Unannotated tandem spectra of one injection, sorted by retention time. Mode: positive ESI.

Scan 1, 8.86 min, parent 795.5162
#|Mass|I
1|257.226|9
2|321.235|20
3|322.250|9
4|324.890|7
5|327.822|8
6|328.820|8
7|345.187|9
8|442.288|9
9|449.732|8
10|497.263|8
11|511.925|7
12|525.661|7
13|537.445|8
14|615.659|7
15|620.487|9
16|661.509|9
17|662.492|9
18|666.435|9
19|791.353|9
20|793.474|8
21|793.556|8
22|795.519|100

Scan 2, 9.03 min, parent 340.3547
#|Mass|I
1|97.098|3
2|109.100|2
3|121.098|3
4|123.117|2
5|128.107|2
6|135.117|3
7|137.137|3
8|142.123|2
9|170.150|2
10|181.166|2
11|191.183|2
12|198.185|3
13|205.200|2
14|226.213|5
15|261.248|2
16|283.281|2
17|303.303|5
18|304.306|4
19|321.312|8
20|322.318|3
21|338.338|10
22|340.355|100

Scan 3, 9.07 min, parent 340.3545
#|Mass|I
1|91.056|14
2|95.083|12
3|100.079|13
4|115.093|11
5|122.106|11
6|125.093|14
7|125.130|13
8|128.105|14
9|135.115|14
10|141.123|12
11|142.120|15
12|153.123|12
13|163.146|14
14|184.167|12
15|221.218|12
16|282.268|14
17|284.290|14
18|303.298|22
19|309.136|12
20|321.313|20
21|338.343|37
22|340.354|100

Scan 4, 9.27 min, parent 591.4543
#|Mass|I
1|123.112|7
2|293.202|6
3|319.293|13
4|321.130|12
5|327.210|10
6|349.234|6
7|355.270|8
8|357.057|7
9|403.284|14
10|418.255|10
11|467.298|6
12|511.318|6
13|548.307|8
14|582.093|8
15|588.256|6
16|588.416|9
17|588.473|6
18|589.368|15
19|589.466|6
20|589.675|10
21|591.458|100

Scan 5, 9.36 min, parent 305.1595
#|Mass|I
1|156.981|70
2|190.115|100
3|275.155|98
4|276.159|89
5|277.152|70
6|292.177|82

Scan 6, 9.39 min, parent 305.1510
#|Mass|I
1|244.087|11
2|260.131|14
3|261.142|11
4|275.155|10
5|276.153|11
6|289.186|11
7|303.151|16
8|303.178|9
9|305.152|100

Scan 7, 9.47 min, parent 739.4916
#|Mass|I
1|271.922|9
2|282.051|12
3|283.012|6
4|367.063|10
5|378.893|8
6|403.244|12
7|469.271|10
8|497.269|10
9|498.270|14
10|516.761|11
11|526.336|8
12|533.184|9
13|576.358|6
14|579.327|6
15|599.408|11
16|607.470|9
17|709.605|9
18|717.564|9
19|723.297|9
20|735.490|7
21|737.514|9
22|739.489|100

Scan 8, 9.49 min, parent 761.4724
#|Mass|I
1|104.989|8
2|183.140|10
3|220.103|15
4|242.186|9
5|264.182|12
6|277.024|11
7|279.036|9
8|287.196|11
9|363.239|11
10|457.675|12
11|459.225|9
12|497.285|14
13|519.249|27
14|578.361|11
15|588.073|7
16|717.510|9
17|736.267|11
18|743.506|10
19|748.253|8
20|750.545|9
21|758.002|11
22|761.472|100

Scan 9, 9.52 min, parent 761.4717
#|Mass|I
1|114.022|9
2|116.989|10
3|118.970|14
4|279.051|14
5|281.049|8
6|287.191|15
7|315.954|8
8|343.014|12
9|343.224|9
10|505.300|7
11|519.253|26
12|520.272|11
13|522.532|6
14|635.868|11
15|701.453|12
16|748.308|8
17|757.470|7
18|757.607|7
19|758.482|8
20|758.568|7
21|759.486|10
22|761.475|100

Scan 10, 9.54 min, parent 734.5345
#|Mass|I
1|142.023|15
2|225.221|20
3|283.010|12
4|299.255|100
5|300.258|27
6|317.271|12
7|351.736|21
8|402.251|13
9|476.310|13
10|497.267|47
11|520.321|16
12|523.474|58
13|524.471|25
14|525.255|14
15|536.482|13
16|550.363|16
17|563.460|21
18|563.505|16
19|648.458|16
20|689.463|13
21|691.632|12
22|732.005|17

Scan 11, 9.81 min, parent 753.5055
#|Mass|I
1|219.016|9
2|226.945|9
3|256.933|7
4|376.180|8
5|453.281|6
6|479.367|8
7|483.359|6
8|484.720|6
9|486.794|8
10|490.760|6
11|497.275|6
12|509.431|5
13|511.289|19
14|520.520|7
15|540.386|6
16|543.372|6
17|610.552|6
18|619.485|10
19|691.512|6
20|749.549|5
21|751.614|7
22|753.505|100

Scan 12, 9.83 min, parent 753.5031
#|Mass|I
1|121.099|7
2|223.141|9
3|231.205|7
4|266.193|7
5|272.703|7
6|299.260|7
7|300.256|7
8|314.270|7
9|370.259|7
10|497.267|12
11|498.274|12
12|511.293|13
13|524.348|7
14|537.487|10
15|551.726|8
16|577.498|8
17|681.610|11
18|711.370|7
19|720.545|8
20|749.505|14
21|751.407|7
22|753.504|100

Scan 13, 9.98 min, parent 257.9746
#|Mass|I
1|96.923|10
2|130.935|9
3|131.012|9
4|140.916|21
5|155.966|10
6|158.924|12
7|160.915|9
8|162.917|16
9|170.926|24
10|171.926|9
11|176.936|11
12|186.923|32
13|188.902|12
14|198.940|9
15|210.877|9
16|214.915|100
17|232.924|31
18|233.931|10
19|234.933|15
20|236.921|17
21|245.126|9
22|250.937|9

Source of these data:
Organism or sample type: Cutibacterium acnes
Acquired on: maXis
Medium: LB
Data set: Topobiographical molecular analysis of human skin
